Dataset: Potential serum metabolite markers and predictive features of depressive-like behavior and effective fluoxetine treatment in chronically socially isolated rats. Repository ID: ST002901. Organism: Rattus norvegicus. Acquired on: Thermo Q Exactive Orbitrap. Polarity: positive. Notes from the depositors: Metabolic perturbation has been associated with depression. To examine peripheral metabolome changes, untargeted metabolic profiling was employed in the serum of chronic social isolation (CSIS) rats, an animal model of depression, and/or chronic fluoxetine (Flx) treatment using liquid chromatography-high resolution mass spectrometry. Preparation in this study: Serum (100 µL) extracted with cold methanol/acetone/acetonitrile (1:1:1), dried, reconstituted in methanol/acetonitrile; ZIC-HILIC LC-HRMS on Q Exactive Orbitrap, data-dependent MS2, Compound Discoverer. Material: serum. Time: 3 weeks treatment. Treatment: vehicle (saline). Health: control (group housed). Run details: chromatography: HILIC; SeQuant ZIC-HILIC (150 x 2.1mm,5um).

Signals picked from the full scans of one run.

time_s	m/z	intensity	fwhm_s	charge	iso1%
340	175.0710	4.3e4	13	-	-
340	151.0961	4.0e4	97	-	-
340	226.1796	3.9e4	27	-	-
340	430.2634	3.5e4	54	2	68
340	260.2213	3.0e4	17	-	-
340	164.1067	2.8e4	30	-	-
340	283.0375	2.6e4	17	-	-
340	89.0707	2.4e4	47	-	-
343	123.0914	4.2e5	17	-	-
343	452.3723	3.0e5	13	1	31
343	111.0914	1.9e5	20	-	-
343	450.3571	1.4e5	17	1	32
343	446.3247	7.8e4	17	-	-
343	246.2056	7.5e4	30	-	-
343	152.1067	7.0e4	13	-	-
343	232.1902	4.1e4	13	-	-
343	264.0781	2.3e4	34	-	-
343	146.9772	2.2e4	37	-	-
343	256.1749	2.1e4	67	-	-
346	187.0861	7.1e5	13	-	-
346	210.0756	5.1e5	20	1	11
346	533.3242	3.3e5	20	1	27
346	137.0455	1.6e5	17	-	-
346	208.0964	1.5e5	20	-	-
346	445.2868	1.0e5	20	2	58
346	480.2763	6.9e4	17	-	-
346	516.2980	6.8e4	20	-	-
346	83.0398	6.0e4	47	-	-
346	135.0913	5.2e4	27	-	-
346	498.2872	4.7e4	20	-	-
346	61.0414	3.6e4	54	-	-
346	134.0266	3.3e4	20	-	-
346	168.1227	2.5e4	67	-	-
350	191.0770	1.1e6	13	-	-
350	338.1651	1.0e6	20	1	7
350	88.0391	6.8e5	76	-	-
350	102.1275	5.0e5	10	1	15
350	414.3566	4.6e5	13	1	26
350	213.0589	3.8e5	13	-	-
350	200.1641	2.6e5	40	1	16
350	310.1276	2.1e5	20	-	-
350	350.1199	2.0e5	20	-	-
350	412.3410	1.5e5	13	-	-
350	148.0713	1.2e5	13	-	-
350	162.0909	9.8e4	20	-	-
350	85.0275	8.6e4	16	-	-
350	313.2477	7.9e4	13	-	-
350	337.1618	7.5e4	23	-	-
350	121.0838	6.6e4	30	-	-
350	196.1327	4.2e4	27	-	-
350	292.1174	3.6e4	20	-	-
350	97.0758	2.8e4	60	-	-
350	119.0682	2.7e4	20	-	-
353	127.0499	2.6e5	20	-	-
353	422.3251	2.1e5	16	-	-
353	300.2885	1.6e5	13	-	-
353	348.3097	1.0e5	10	-	-
353	83.0476	5.6e4	47	-	-
353	107.0602	4.8e4	53	-	-
353	384.3095	4.7e4	20	-	-
353	81.0472	4.6e4	44	-	-
353	212.1487	3.8e4	94	-	-
353	103.0534	3.7e4	16	-	-
353	178.1222	3.3e4	43	-	-
353	112.0754	2.9e4	60	-	-
356	102.1275	1.3e6	13	1	6
356	531.3083	9.3e5	13	1	25
356	514.2818	6.4e5	13	1	25
356	253.0890	6.2e5	13	-	-
356	396.3096	3.4e5	16	1	27
356	253.0774	2.1e5	30	-	-
356	394.2936	1.6e5	16	1	27
356	496.2714	1.1e5	13	-	-
356	807.4280	8.8e4	16	-	-
356	209.1281	6.7e4	20	-	-
356	504.2631	4.2e4	16	-	-
356	228.2682	3.4e4	27	-	-
356	131.1621	3.0e4	67	-	-
360	104.1067	1.4e6	20	-	-
360	147.0913	1.4e6	13	1	10
360	370.2939	1.2e6	16	1	26
360	181.0789	5.3e5	16	-	-
360	63.2739	4.0e5	16	-	-
360	118.0648	3.2e5	26	-	-
360	386.3252	3.2e5	16	1	19
360	132.0679	2.2e5	13	-	-
360	122.0961	2.2e5	60	-	-
360	235.0890	1.6e5	20	-	-
360	164.0524	1.6e5	16	-	-
360	171.0912	1.5e5	13	-	-
360	184.0599	1.4e5	16	-	-
360	154.1222	1.3e5	16	-	-
360	120.0554	1.3e5	137	-	-
360	165.0466	1.1e5	13	-	-
360	185.0704	1.1e5	16	-	-
360	684.3990	7.1e4	36	1	38
360	166.1222	6.6e4	27	-	-
360	171.1376	4.8e4	87	-	-
360	101.0724	3.2e4	27	-	-
360	61.0280	2.8e4	16	-	-
360	124.0584	2.1e4	47	-	-
363	219.0970	1.6e6	16	1	8
363	190.0494	1.0e6	16	1	11
363	118.1223	8.2e5	17	-	-
363	271.0914	7.2e5	13	-	-
363	368.2783	6.9e5	17	1	20
363	492.1849	6.7e5	13	-	-
363	303.0700	5.4e5	23	1	14
363	130.0496	3.3e5	20	-	-
363	127.0386	2.9e5	20	-	-
363	110.0197	2.3e5	26	-	-
363	427.1158	1.7e5	23	-	-
363	146.1172	9.5e4	27	-	-
363	202.0706	4.8e4	13	-	-
363	87.0996	4.3e4	27	-	-
363	222.1484	3.9e4	40	-	-
363	238.0741	3.4e4	26	-	-
363	209.1378	3.3e4	53	-	-
363	876.5549	2.7e4	37	-	-
366	219.1737	9.9e5	17	1	15
366	174.1120	6.2e5	17	1	7
366	272.2575	5.5e5	13	-	-
366	358.2939	2.8e5	13	-	-
366	258.1327	1.9e5	23	-	-
366	230.1381	1.5e5	23	-	-
366	325.0518	1.4e5	23	-	-
366	73.5372	8.0e4	23	-	-
366	248.1486	6.0e4	40	-	-
370	276.1432	1.0e6	17	1	12
370	342.3354	9.0e5	20	1	23
370	60.0445	8.8e5	26	-	-
370	128.1067	4.9e5	23	-	-
370	316.1356	4.8e5	23	1	15
370	366.3354	4.4e5	20	1	27
370	370.3666	4.4e5	20	1	24
370	452.2761	2.9e5	33	2	48
370	886.5181	2.3e5	30	1	48
370	390.3351	2.3e5	20	1	25
370	168.1015	2.3e5	17	-	-
370	218.1745	2.2e5	10	-	-
370	365.1906	2.0e5	10	-	-
370	294.1365	1.8e5	26	-	-
370	368.3511	1.8e5	20	-	-
370	124.0754	1.1e5	20	-	-
370	356.2782	1.0e5	13	-	-
370	458.1676	9.7e4	13	-	-
370	156.0651	9.4e4	13	-	-
370	228.1586	7.9e4	23	-	-
370	300.1673	7.6e4	23	-	-
370	466.1738	7.3e4	13	-	-
370	533.2241	5.3e4	20	-	-
370	323.1526	4.8e4	26	-	-
370	326.3769	4.6e4	24	-	-
370	198.1120	4.5e4	23	-	-
370	83.0712	4.2e4	13	-	-
370	181.1292	4.2e4	13	-	-
370	251.1847	4.2e4	57	-	-
370	294.1173	3.9e4	13	-	-
370	129.1020	3.9e4	90	-	-
370	100.0720	3.7e4	30	-	-
370	125.0706	3.5e4	23	-	-
370	220.0811	3.3e4	30	-	-
370	267.1705	2.8e4	24	-	-
373	113.1070	6.3e5	20	-	-
373	342.2626	5.1e5	13	1	16
373	150.0910	4.4e5	27	-	-
373	252.0890	1.4e5	20	-	-
373	221.1277	9.6e4	17	-	-
373	202.1797	9.5e4	17	-	-
373	276.1067	5.7e4	17	-	-
373	100.0391	5.3e4	143	-	-
373	96.0572	3.1e4	60	-	-
376	176.1276	4.7e5	17	-	-
376	235.1070	3.8e5	14	-	-
376	234.0674	2.3e5	14	-	-
376	152.0256	1.8e5	17	-	-
376	83.0549	1.4e5	30	-	-
376	63.0184	1.1e5	14	-	-
376	168.0565	9.2e4	14	-	-
376	68.9965	7.3e4	13	-	-
376	330.2625	7.2e4	20	-	-
376	742.5334	4.2e4	33	-	-
376	75.0996	3.5e4	90	-	-
376	769.5529	2.8e4	24	-	-
380	269.0944	1.0e6	13	1	12
380	156.1379	3.8e5	17	-	-
380	328.2470	2.9e5	13	-	-
380	167.1175	2.0e5	17	-	-
380	174.1485	2.0e5	17	-	-
380	256.0730	1.4e5	13	-	-
380	467.2997	8.9e4	20	2	78
380	728.4243	7.7e4	33	-	-
380	213.9824	6.0e4	46	-	-
380	740.5192	5.4e4	13	-	-
380	96.0441	5.4e4	13	-	-
380	230.2109	4.3e4	50	-	-
380	176.0373	3.7e4	17	-	-
380	105.0444	3.2e4	47	-	-
380	89.0424	2.8e4	17	-	-
383	316.2471	1.2e6	14	1	18
383	116.1067	7.1e5	17	-	-
383	250.1431	1.1e5	13	-	-
386	314.2314	1.3e6	13	1	21
386	191.0617	5.0e5	17	-	-
386	160.0964	1.9e5	20	-	-
386	84.0661	1.2e5	33	-	-
386	143.0069	1.0e5	23	-	-
386	210.0863	9.0e4	26	-	-
386	83.0414	8.9e4	17	-	-
386	108.0806	4.3e4	56	-	-
386	201.9904	4.0e4	27	-	-
386	180.9893	3.8e4	27	-	-
386	110.0598	3.8e4	24	-	-
390	533.3237	7.2e5	13	-	-
390	480.2766	3.9e5	13	-	-
390	141.0098	3.3e5	17	-	-
390	755.3684	2.8e5	13	-	-
390	516.2977	2.6e5	20	-	-
390	285.0894	1.9e5	13	-	-
390	193.0587	1.5e5	13	-	-
390	63.5223	1.0e5	20	-	-
390	125.1070	1.0e5	20	-	-
390	542.1410	8.1e4	36	-	-
393	658.2030	4.9e5	13	-	-
393	186.0670	3.8e5	16	-	-
393	158.1535	3.0e5	16	-	-
393	358.1847	2.8e5	13	-	-
393	220.0518	2.8e5	16	-	-
393	185.0592	1.5e5	16	-	-
393	142.0729	1.5e5	13	-	-
393	97.0758	1.4e5	20	-	-
393	83.0397	1.3e5	20	-	-
393	328.3199	9.4e4	23	-	-
393	222.0492	7.5e4	23	-	-
393	175.0304	6.9e4	27	-	-
393	129.0695	6.9e4	40	-	-
393	288.1547	6.7e4	20	-	-
393	126.0659	6.0e4	20	-	-
393	157.0643	5.4e4	27	-	-
393	744.5481	4.9e4	17	-	-
393	224.1272	4.3e4	26	-	-
396	102.0659	1.3e6	16	-	-
396	242.1741	6.5e5	13	-	-
396	142.1223	4.2e5	13	-	-
396	240.0547	1.7e5	33	-	-
396	131.0853	1.4e5	36	-	-
396	218.1381	1.1e5	13	-	-
396	83.0494	1.1e5	26	-	-
396	239.9795	7.5e4	36	-	-
396	172.0962	6.5e4	20	-	-
396	106.0649	6.3e4	40	-	-
396	182.0088	5.1e4	149	-	-
396	127.0536	4.8e4	26	-	-
396	181.1330	4.8e4	26	-	-
400	288.2159	1.7e6	13	-	-
400	181.0410	1.3e6	16	1	12
400	179.0254	1.1e6	19	1	11
400	128.0617	1.1e6	20	1	11
400	116.0618	1.0e6	36	1	16
400	463.1650	8.6e5	13	-	-
400	60.0185	6.4e5	19	-	-
400	170.0721	6.0e5	16	1	18
400	152.0258	5.5e5	16	-	-
400	242.0620	5.2e5	19	-	-
400	182.0960	4.9e5	19	1	11
400	238.0798	4.8e5	23	1	21
400	242.0650	4.7e5	36	-	-
400	204.0570	4.5e5	16	-	-
400	64.0158	4.3e5	63	-	-
400	246.0671	3.8e5	23	1	18
400	162.0226	3.7e5	23	1	13
400	169.0643	3.0e5	16	-	-
400	149.0148	3.0e5	23	1	17
400	465.1613	2.9e5	13	-	-
400	456.3305	2.9e5	13	-	-
400	60.5178	2.4e5	19	-	-
400	156.0805	2.3e5	36	-	-
400	83.0515	1.8e5	23	-	-
400	242.0583	1.7e5	20	-	-
400	206.0541	1.6e5	19	-	-
400	194.0727	1.5e5	20	-	-
400	167.0254	1.5e5	23	-	-
400	340.0017	1.4e5	16	-	-
400	149.0456	1.1e5	20	-	-
400	489.8153	1.1e5	20	-	-
400	137.0142	1.1e5	16	-	-
400	111.0438	1.0e5	19	-	-
400	381.0285	1.0e5	26	-	-
400	152.0616	9.6e4	16	-	-
400	264.0774	9.4e4	19	-	-
400	144.0566	8.8e4	16	-	-
400	190.0412	8.6e4	36	-	-
400	60.2693	8.6e4	13	-	-
400	187.0304	7.9e4	26	-	-
400	165.0098	7.4e4	26	-	-
400	153.0655	6.7e4	159	-	-
400	169.0590	5.6e4	13	-	-
400	199.1801	4.9e4	40	-	-
400	223.9876	4.2e4	56	-	-
400	188.1639	3.9e4	36	-	-
400	370.9995	3.6e4	13	-	-
400	109.0758	3.4e4	36	-	-
403	84.0572	1.4e6	26	-	-
403	74.0599	1.3e6	23	1	4
403	241.0759	1.2e6	23	-	-
403	219.1738	8.0e5	10	-	-
403	218.1131	7.3e5	13	-	-
403	184.0634	7.0e5	13	-	-
403	166.0529	6.2e5	13	-	-
403	216.1589	5.7e5	20	-	-
403	474.2894	5.6e5	36	2	39
403	459.1801	5.6e5	13	-	-
403	201.0865	4.9e5	13	1	11
403	200.1640	4.5e5	26	-	-
403	224.0945	4.2e5	16	-	-
403	159.0760	3.8e5	13	-	-
403	158.1171	3.7e5	16	-	-
403	67.0417	3.1e5	146	-	-
403	213.1227	2.6e5	20	-	-
403	423.1339	2.5e5	13	-	-
403	139.0305	2.5e5	40	-	-
403	154.0227	2.2e5	19	-	-
403	167.0618	1.9e5	16	-	-
403	240.1174	1.8e5	19	-	-
403	240.1052	1.8e5	26	-	-
403	141.1019	1.7e5	16	-	-
403	130.1224	1.6e5	10	-	-
403	188.1277	1.2e5	23	-	-
403	312.2161	1.1e5	20	-	-
403	368.4236	9.7e4	63	-	-
403	77.0376	8.1e4	16	-	-
403	489.3119	8.1e4	19	-	-
403	178.0412	7.1e4	26	-	-
403	67.0291	5.6e4	113	-	-
403	484.0650	5.3e4	30	-	-
403	60.2679	4.7e4	16	-	-
403	172.9559	3.7e4	53	-	-
406	286.2002	3.5e5	13	-	-
406	88.1118	1.3e5	36	-	-
406	114.0547	8.3e4	16	-	-
406	772.4498	7.4e4	23	-	-
406	71.0127	3.2e4	29	-	-
409	496.3026	1.1e6	26	2	52
409	83.0524	2.3e5	26	-	-
409	274.2004	2.1e5	20	-	-
409	322.0910	7.7e4	13	-	-
409	487.7891	5.9e4	13	-	-
409	129.1383	3.5e4	33	-	-
413	752.5560	1.7e6	17	1	49
413	750.5405	1.5e6	13	1	46
413	302.3043	1.2e6	13	-	-
413	84.0805	1.0e6	40	-	-
413	748.5252	6.0e5	10	-	-
413	780.5874	5.9e5	17	1	45
413	776.5558	4.9e5	13	1	55
413	778.5714	4.1e5	13	1	43
413	83.0677	2.4e5	33	-	-
413	808.6180	1.4e5	17	1	48
413	505.0961	1.2e5	13	-	-
413	123.0914	7.6e4	23	-	-
416	724.5253	1.2e6	13	1	42
416	533.3237	1.1e6	10	-	-
416	579.1723	2.8e5	17	-	-
416	164.0701	1.7e5	23	-	-
416	792.5505	1.2e5	17	-	-
416	216.1226	7.1e4	20	-	-
416	278.1954	5.5e4	53	-	-
419	627.5328	1.5e6	17	1	49
419	102.0660	1.5e6	53	1	5
419	876.5565	1.3e6	17	1	45
419	127.0120	1.2e6	13	1	10
419	242.0701	1.0e6	17	-	-
419	117.0696	9.2e5	36	-	-
419	887.5610	6.1e5	17	1	61
419	599.5017	5.8e5	17	1	39
419	101.0707	4.3e5	36	-	-
419	240.0616	4.1e5	13	-	-
419	262.1276	4.1e5	17	-	-
419	766.5353	3.8e5	27	1	44
419	286.1519	3.3e5	17	-	-
419	351.0155	3.1e5	13	-	-
419	195.0531	2.9e5	17	-	-
419	859.5291	2.3e5	20	1	42
419	430.9722	1.9e5	13	-	-
419	169.0418	1.5e5	36	-	-
419	241.0683	1.5e5	17	-	-
419	489.7955	1.4e5	36	-	-
419	140.0258	1.3e5	13	-	-
419	890.5713	1.3e5	17	-	-
419	272.1847	1.2e5	13	-	-
419	141.0276	1.0e5	13	-	-
419	213.0669	6.7e4	30	-	-
419	159.0799	6.5e4	30	-	-
419	162.0579	6.1e4	80	-	-
419	169.0223	5.4e4	26	-	-
419	371.3701	5.4e4	27	-	-
419	384.3459	4.1e4	40	-	-
419	131.0726	3.8e4	30	-	-
419	209.1276	3.4e4	13	-	-
423	84.0572	1.5e6	37	1	6
